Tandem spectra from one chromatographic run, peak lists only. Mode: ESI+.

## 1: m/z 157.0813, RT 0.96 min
124.975	15
140.072	16
157.082	100

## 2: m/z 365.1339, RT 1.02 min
120.064	22
157.117	20
164.920	15
165.050	15
177.061	25
196.836	15
203.178	20
219.058	24
243.867	17
251.198	24
278.920	24
280.115	23
286.053	28
290.061	23
297.932	24
306.179	14
339.041	19
348.047	22
351.993	15
362.919	20
363.170	21
365.137	100

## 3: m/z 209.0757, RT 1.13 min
99.079	21
132.045	14
139.074	8
149.056	23
192.128	12
209.078	100

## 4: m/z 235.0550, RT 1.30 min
101.061	15
105.034	18
146.041	15
155.975	17
166.088	15
183.116	24
189.120	19
198.920	18
211.057	21
235.058	100

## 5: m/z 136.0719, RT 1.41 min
100.997	15
136.075	100

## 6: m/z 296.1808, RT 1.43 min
84.107	4
114.089	11
160.991	8
183.063	7
183.098	100
184.110	10
216.114	9
217.088	3
236.907	8
251.927	9
260.888	4
271.069	8

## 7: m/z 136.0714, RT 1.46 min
135.750	28
136.073	100

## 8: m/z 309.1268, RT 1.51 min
84.043	15
95.051	24
166.090	20
175.137	21
183.098	20
213.122	23
233.895	19
263.863	28
287.928	14
291.154	19
307.170	18
309.131	100

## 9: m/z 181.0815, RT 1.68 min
89.938	11
96.958	9
97.062	8
97.966	8
113.965	12
117.937	6
141.954	9
157.972	13
159.965	18
161.996	8
165.084	11
172.964	13
177.984	10
181.083	100

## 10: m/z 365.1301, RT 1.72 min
101.061	76
183.103	58
217.041	76
283.766	85
292.001	94
305.076	76
315.144	100
323.105	76
326.109	100
327.102	61
357.424	70
363.257	58

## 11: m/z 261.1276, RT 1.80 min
76.039	5
86.095	5
113.062	6
168.095	3
175.023	5
188.010	4
188.125	3
191.059	5
203.110	4
211.149	3
215.056	3
217.079	5
221.097	3
225.142	4
232.022	6
232.125	3
234.940	2
235.010	3
242.119	5
243.105	4
254.978	3
261.130	100

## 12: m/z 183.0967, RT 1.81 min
84.962	15
93.054	26
97.962	25
113.940	33
124.035	24
124.952	19
132.003	24
138.973	24
141.958	24
145.925	26
146.995	28
148.972	30
149.006	20
159.968	73
161.971	17
163.967	25
167.072	18
173.061	27
177.954	25
177.978	100
179.985	29
183.096	54

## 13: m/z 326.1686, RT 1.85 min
138.066	24
147.058	25
151.004	14
156.077	20
159.077	27
168.062	20
180.148	22
221.168	11
232.053	19
246.070	26
258.152	18
262.154	17
265.073	19
280.902	25
282.162	20
301.026	22
305.051	19
307.145	16
314.840	16
315.894	29
324.145	21
326.173	100

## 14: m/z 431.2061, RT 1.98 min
111.079	18
129.067	18
130.049	7
142.018	7
147.074	15
183.043	7
185.022	11
201.054	19
203.035	9
219.066	17
251.068	8
251.103	10
257.148	100
258.153	14
269.082	8
275.159	50
276.118	7
276.158	10
310.107	10
311.110	7
329.114	15
373.100	13

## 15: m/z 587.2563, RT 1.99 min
185.029	23
201.055	22
203.030	18
206.026	21
219.058	18
257.147	17
258.071	36
268.096	21
269.080	28
270.067	30
286.103	26
297.141	45
304.112	22
309.046	23
313.107	63
329.110	46
355.119	18
373.106	19
397.107	18
415.117	18
450.182	39
587.256	100

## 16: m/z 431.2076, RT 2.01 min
101.069	33
112.085	16
129.070	37
130.049	44
140.065	21
147.076	24
183.047	26
203.036	24
233.083	25
251.108	25
252.127	16
257.108	21
257.147	100
258.153	50
275.161	75
313.093	18
327.146	22
332.117	17
363.105	17
373.097	57
415.104	23
415.194	17

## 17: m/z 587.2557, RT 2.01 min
111.075	30
147.073	27
191.042	27
201.190	27
215.032	34
227.033	40
228.098	29
236.050	33
267.153	29
275.164	30
291.086	27
292.100	37
311.147	27
313.139	29
314.109	28
353.126	32
384.142	38
385.183	30
459.164	40
532.856	30
568.965	33
587.263	100

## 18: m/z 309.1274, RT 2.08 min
123.043	50
200.107	62
223.085	68
227.068	68
230.218	15
251.018	47
259.109	50
262.060	57
267.117	47
281.106	57
287.043	53
289.156	80
290.078	100
292.065	60
293.145	38
307.114	45

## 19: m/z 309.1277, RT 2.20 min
111.082	21
120.083	14
170.061	23
201.007	17
207.040	19
210.074	16
236.086	24
239.088	31
249.119	18
255.143	16
263.069	24
283.884	16
291.117	14
305.128	14
307.149	16
309.132	100

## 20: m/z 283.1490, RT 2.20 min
97.024	17
105.036	21
115.962	25
153.089	20
158.969	21
159.180	17
166.928	19
179.019	26
209.120	21
212.901	29
223.136	29
233.021	14
237.045	20
254.072	16
260.994	15
263.899	22
265.155	23
267.042	13
273.078	21
274.082	24
281.122	20
283.150	100

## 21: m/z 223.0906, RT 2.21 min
141.959	24
143.096	19
155.076	20
182.089	23
186.076	20
186.098	16
189.085	26
191.034	22
194.060	25
197.093	30
198.959	19
210.779	8
211.057	26
220.069	34
223.092	100

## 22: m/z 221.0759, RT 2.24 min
84.960	16
123.984	14
173.074	12
189.071	22
205.047	11
215.018	14
221.076	100

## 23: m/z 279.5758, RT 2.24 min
121.078	22
124.032	17
129.087	19
141.031	19
145.082	22
165.088	19
167.003	19
167.995	21
179.024	26
183.063	19
185.064	20
189.008	25
218.048	18
219.060	22
229.997	22
235.023	21
243.068	18
253.102	24
263.101	24
268.070	100
268.160	27
277.073	19

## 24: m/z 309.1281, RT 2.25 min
137.064	83
149.060	40
171.070	77
173.155	60
181.052	54
193.093	100
193.126	43
247.090	71
253.000	51
256.063	86
275.151	49
282.078	51
288.926	60
289.044	63
293.019	49
299.901	69
307.128	54

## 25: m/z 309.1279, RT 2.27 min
87.045	21
157.099	19
172.956	20
183.065	33
183.103	24
203.019	29
203.172	17
205.849	17
207.031	16
208.817	28
210.028	28
235.991	20
239.011	22
240.977	17
241.982	18
251.088	21
275.134	17
276.053	27
280.105	20
286.052	27
307.126	26
309.131	100

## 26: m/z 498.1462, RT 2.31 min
133.054	37
170.058	41
185.080	55
186.080	41
196.048	46
209.080	83
229.074	37
277.083	36
279.072	39
283.154	43
309.996	39
313.075	35
316.092	36
317.087	37
317.127	35
323.102	35
329.151	33
350.201	37
403.083	35
432.149	34
479.066	34
498.150	100

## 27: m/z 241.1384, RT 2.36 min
96.056	89
139.082	86
153.084	57
156.080	100
165.086	69
181.082	63
183.100	71
185.000	57
195.099	74
196.068	86
197.101	66
199.063	60
205.122	86
207.146	66
223.204	51
225.134	69
233.785	37
234.291	57

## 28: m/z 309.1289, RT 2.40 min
132.102	17
137.968	19
139.051	23
150.068	18
195.099	19
205.076	18
219.150	20
221.067	17
224.095	17
234.880	18
235.127	17
236.035	33
251.133	23
267.043	17
275.194	17
291.889	23
292.151	24
293.071	19
307.116	20
307.149	18
307.204	19
309.132	100

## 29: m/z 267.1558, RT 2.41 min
95.022	20
167.106	12
181.079	25
191.114	19
193.005	17
209.074	26
216.947	18
233.122	22
249.079	17
249.138	15
251.126	14
264.970	18
265.132	18
267.155	100

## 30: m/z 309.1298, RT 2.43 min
102.091	21
184.106	21
211.024	15
215.872	17
245.049	12
247.096	10
249.110	28
252.896	17
263.073	17
265.112	21
272.879	8
274.088	4
284.082	21
291.116	15
307.159	18
309.133	100

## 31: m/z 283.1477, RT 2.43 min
111.080	19
135.115	14
153.091	15
172.992	21
175.113	20
180.001	20
183.103	19
205.084	13
209.111	24
217.011	17
219.087	15
225.094	25
240.958	13
241.010	26
246.076	21
259.024	25
260.965	15
265.054	24
265.143	37
273.073	15
281.134	31
283.151	100

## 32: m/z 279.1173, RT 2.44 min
97.030	13
101.041	15
129.055	11
134.995	12
137.053	12
139.051	13
195.026	10
198.044	15
203.874	15
204.082	14
209.872	11
218.066	12
221.040	16
222.078	15
233.073	12
235.093	17
243.052	12
245.068	11
250.063	12
262.067	16
267.078	12
279.120	100

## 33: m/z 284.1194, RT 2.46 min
94.063	40
95.084	45
97.101	58
123.050	42
129.052	40
135.113	40
143.088	35
151.075	39
155.108	45
177.020	35
202.103	40
208.092	53
239.070	39
253.082	50
265.137	100
266.149	52
267.129	45
267.135	39
268.162	55
278.039	37
282.140	47
284.116	74

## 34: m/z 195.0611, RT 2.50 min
105.032	9
135.044	15
151.031	13
158.972	13
176.978	35
195.063	100

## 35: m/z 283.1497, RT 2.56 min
83.048	19
107.047	17
111.055	22
133.099	17
135.117	22
137.090	17
158.974	17
160.994	17
165.103	18
166.121	20
193.065	19
195.018	18
207.091	18
225.109	17
237.088	17
241.140	22
251.086	26
260.959	20
265.138	25
275.131	23
281.139	29
283.151	100

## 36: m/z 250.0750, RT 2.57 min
85.025	15
97.030	17
98.974	14
107.050	31
128.025	18
133.043	14
149.079	14
158.990	14
163.047	21
184.057	18
193.063	32
201.006	17
202.109	15
213.002	14
221.046	31
223.067	18
229.059	15
231.131	18
237.035	14
239.051	16
247.099	16
250.078	100

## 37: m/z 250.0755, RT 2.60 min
107.047	31
113.959	27
136.997	27
141.094	33
148.040	26
154.044	25
170.974	24
173.982	25
183.000	31
193.063	66
203.065	34
205.124	26
209.062	27
219.020	42
221.118	24
232.107	26
233.070	25
234.962	28
237.031	35
238.113	24
243.121	30
250.078	100

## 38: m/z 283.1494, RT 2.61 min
91.050	9
100.075	15
123.081	13
125.093	21
171.096	15
198.033	11
221.070	14
221.112	12
223.094	13
225.112	14
229.038	10
230.853	12
237.125	11
243.049	11
247.054	12
248.136	11
264.218	13
267.146	12
267.172	11
277.067	10
281.132	11
283.152	100

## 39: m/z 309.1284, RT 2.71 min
108.089	14
114.969	18
137.095	14
158.999	17
177.008	13
181.056	13
197.992	16
211.066	13
211.170	15
215.138	15
217.118	12
237.082	17
244.085	13
249.104	12
267.173	17
275.072	13
285.107	16
293.214	14
300.136	13
307.145	20
307.171	20
309.130	100

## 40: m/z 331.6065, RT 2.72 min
99.977	26
105.033	24
134.996	26
149.059	40
167.074	68
187.074	58
204.084	24
207.062	23
217.055	25
219.099	33
231.010	25
249.110	54
251.049	25
254.085	36
269.034	24
289.061	25
292.021	25
297.876	25
312.114	26
320.106	86
321.103	23
329.112	100

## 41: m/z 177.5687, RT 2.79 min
89.934	12
111.079	100
112.081	12
113.085	19
113.961	10
121.994	16
125.051	21
140.953	14
142.017	14
147.032	15
148.053	24
158.064	12
159.970	18
160.023	25
161.017	17
166.065	18

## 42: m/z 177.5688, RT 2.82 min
101.049	19
101.077	14
111.060	21
111.081	100
111.103	15
112.082	18
129.998	10
139.011	20
142.016	24
143.059	21
156.008	15
157.059	15
159.085	15
161.007	21
161.987	10
163.987	10
166.062	27
167.016	17
173.982	18
175.039	11

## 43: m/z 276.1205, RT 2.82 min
111.081	100
131.072	11
142.021	8
151.042	8
169.014	7
169.037	9
178.011	8
181.047	13
199.139	7
216.071	7
223.053	10
224.916	7
234.078	8
234.111	9
246.103	12
248.102	8
251.161	9
252.093	9
269.119	32
270.078	15
270.102	8
276.117	9

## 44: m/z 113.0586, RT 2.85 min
75.680	18
113.058	100

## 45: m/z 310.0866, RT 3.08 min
97.026	26
151.107	20
162.106	24
165.127	20
167.059	23
167.065	19
167.073	26
169.096	25
181.050	20
204.071	20
224.074	21
227.059	20
228.077	27
231.077	24
237.028	31
239.012	28
263.067	36
263.113	24
286.073	24
294.894	21
308.127	23
310.090	100

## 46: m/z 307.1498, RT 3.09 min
98.966	16
109.097	16
136.992	12
151.112	16
166.065	15
169.014	15
169.034	23
185.153	33
191.001	17
203.130	13
209.082	15
214.009	13
243.030	18
247.068	18
263.084	15
263.106	15
287.084	21
291.107	13
291.141	15
295.089	16
305.239	13
307.152	100

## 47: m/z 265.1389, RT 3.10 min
97.069	7
101.059	9
109.064	5
125.059	6
136.036	8
161.133	7
165.058	5
167.070	7
173.064	7
190.066	7
203.068	6
205.088	19
206.010	10
206.084	8
207.086	6
209.117	16
217.082	5
235.096	6
248.896	9
249.060	7
249.142	7
265.142	100

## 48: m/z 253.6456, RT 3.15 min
76.023	20
76.039	33
85.036	26
101.041	18
116.015	32
124.088	28
130.095	14
144.010	15
149.091	19
162.021	100
162.115	34
163.027	14
167.140	30
181.047	14
187.115	21
202.149	26
217.927	13
234.950	38
237.158	15
245.077	15
245.124	19
252.133	18

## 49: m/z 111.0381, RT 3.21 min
79.020	77
87.003	100
88.021	97
91.023	48
96.010	58
97.029	48
99.013	48

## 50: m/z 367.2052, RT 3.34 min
101.099	7
110.971	7
163.068	8
183.100	6
189.093	6
191.158	7
193.123	10
206.086	6
230.877	8
251.122	21
252.124	6
278.079	6
287.165	7
292.164	6
309.159	6
311.179	7
348.091	7
350.198	8
352.220	8
365.193	9
365.332	7
367.208	100

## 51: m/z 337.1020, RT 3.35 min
137.050	14
143.091	10
145.092	12
151.018	15
153.054	12
158.999	10
181.055	13
188.089	16
189.123	12
191.108	14
208.055	14
216.062	20
218.872	13
223.133	13
246.126	14
282.081	12
289.078	12
303.217	13
319.195	21
320.904	12
335.183	19
337.102	100

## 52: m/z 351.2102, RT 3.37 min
139.051	9
165.055	7
173.152	10
189.137	8
202.044	9
211.071	7
214.913	10
217.085	9
253.137	6
265.138	14
269.139	11
293.145	7
294.917	9
315.189	7
319.144	8
322.962	12
326.976	8
331.159	10
333.206	10
349.155	16
349.196	9
351.212	100

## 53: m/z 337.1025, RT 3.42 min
115.042	24
116.989	19
129.091	19
137.060	27
162.030	18
179.094	24
179.980	17
187.037	19
199.061	16
221.112	24
222.076	19
231.107	18
235.078	16
259.113	20
279.119	23
283.133	23
297.145	20
317.091	22
328.122	18
335.178	26
335.216	19
337.104	100

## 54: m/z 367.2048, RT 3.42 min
137.032	16
163.117	22
167.064	16
183.011	17
183.097	20
191.061	16
203.107	19
237.100	19
251.123	100
259.100	16
265.087	21
269.051	17
273.051	17
300.357	20
307.184	17
333.192	22
345.059	19
351.185	23
361.119	23
365.158	22
365.193	81
365.235	22

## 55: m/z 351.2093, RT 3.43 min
136.075	57
136.101	66
169.130	93
193.126	50
235.047	59
235.092	64
236.103	70
248.089	50
253.115	75
263.096	66
277.104	52
293.047	66
293.130	61
304.089	57
307.117	61
315.197	50
316.166	73
317.166	68
333.138	57
334.212	64
335.175	55
349.170	100

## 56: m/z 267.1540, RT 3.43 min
97.101	32
122.025	26
162.019	16
171.094	26
213.122	13
215.018	25
235.096	24
245.069	11
246.074	16
251.195	17
256.098	30
257.052	39
265.106	21
267.155	100

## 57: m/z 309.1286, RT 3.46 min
107.082	17
108.051	12
149.098	15
156.016	13
156.068	26
162.021	23
179.104	11
181.154	15
183.065	12
195.054	16
227.127	17
229.067	15
237.971	20
241.094	19
245.106	13
251.138	12
267.156	10
287.134	12
291.131	20
307.148	9
307.190	17
309.128	100

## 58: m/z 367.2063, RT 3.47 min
99.035	25
123.036	28
132.093	29
151.040	38
156.142	24
177.140	29
191.070	24
196.101	32
245.121	28
251.122	26
267.123	24
289.196	29
293.138	25
307.190	36
323.116	34
345.099	27
347.176	44
350.210	32
351.237	25
365.127	55
365.193	81
367.211	100

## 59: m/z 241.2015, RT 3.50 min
81.070	11
84.078	9
95.084	16
111.019	3
123.116	38
140.143	10
152.041	13
172.971	13
181.082	3
181.927	9
184.128	8
197.056	9
198.081	9
200.084	11
203.123	7
207.137	6
219.102	9
223.104	12
225.155	8
234.113	6
241.203	100

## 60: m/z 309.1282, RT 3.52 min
76.023	22
116.016	19
121.043	14
145.109	18
170.074	20
179.051	16
184.080	14
190.088	19
195.099	14
200.118	14
209.154	13
213.110	17
215.146	17
249.107	13
275.108	16
279.153	16
283.006	13
286.197	16
291.158	22
299.046	16
300.084	22
309.130	100

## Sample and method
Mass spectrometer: maXis
Preparation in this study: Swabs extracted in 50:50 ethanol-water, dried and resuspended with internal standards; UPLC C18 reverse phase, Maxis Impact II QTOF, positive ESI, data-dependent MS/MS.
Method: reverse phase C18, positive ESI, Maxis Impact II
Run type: pooled QC
Title: Lululemon clothes study
Repository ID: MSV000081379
